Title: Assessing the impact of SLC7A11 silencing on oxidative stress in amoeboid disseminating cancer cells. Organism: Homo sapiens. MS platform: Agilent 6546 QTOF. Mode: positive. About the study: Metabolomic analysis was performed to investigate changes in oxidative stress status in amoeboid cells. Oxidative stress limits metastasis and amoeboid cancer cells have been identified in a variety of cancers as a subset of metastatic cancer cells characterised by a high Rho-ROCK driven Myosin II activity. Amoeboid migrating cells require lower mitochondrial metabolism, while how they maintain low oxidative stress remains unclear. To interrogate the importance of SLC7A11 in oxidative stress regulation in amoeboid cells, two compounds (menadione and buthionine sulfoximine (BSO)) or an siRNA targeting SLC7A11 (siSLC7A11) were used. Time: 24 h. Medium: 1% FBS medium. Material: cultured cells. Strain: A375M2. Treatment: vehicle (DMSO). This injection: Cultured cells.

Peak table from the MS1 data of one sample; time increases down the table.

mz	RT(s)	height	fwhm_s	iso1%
129.138	10	1.1e4	14	-
112.111	13	9.5e3	11	-
120.935	14	2.4e4	8	-
204.887	15	8.7e3	13	-
288.840	19	6.3e3	7	-
101.949	22	1.8e4	12	-
126.935	22	1.7e4	14	-
252.863	22	6.6e3	19	-
258.880	22	5.5e3	23	-
298.868	23	2.2e4	19	-
117.930	23	2.0e4	21	-
282.891	24	9.3e3	15	24
255.943	24	6.8e3	19	-
233.890	24	5.9e3	12	-
118.927	25	8.9e3	52	-
109.942	25	7.0e3	23	-
304.885	25	5.7e3	21	-
116.940	26	3.0e4	49	-
118.946	26	8.2e3	28	-
218.888	26	8.0e3	31	-
450.808	27	9.6e3	17	-
428.826	29	2.5e4	43	-
226.896	29	1.1e4	25	-
100.963	30	5.2e3	26	-
302.890	33	2.6e4	30	-
510.824	33	7.6e3	27	-
436.819	33	6.5e3	28	-
127.072	33	5.4e3	17	-
274.895	33	5.4e3	31	-
278.905	34	1.5e4	24	-
196.915	34	1.3e4	7	-
396.827	34	1.1e4	25	-
152.907	34	7.0e3	26	-
380.865	35	7.4e3	25	-
288.909	35	6.0e3	11	-
590.800	36	1.8e4	28	8
612.781	36	1.1e4	25	-
314.877	36	1.1e4	28	-
306.889	36	6.9e3	18	-
268.915	36	5.4e3	23	-
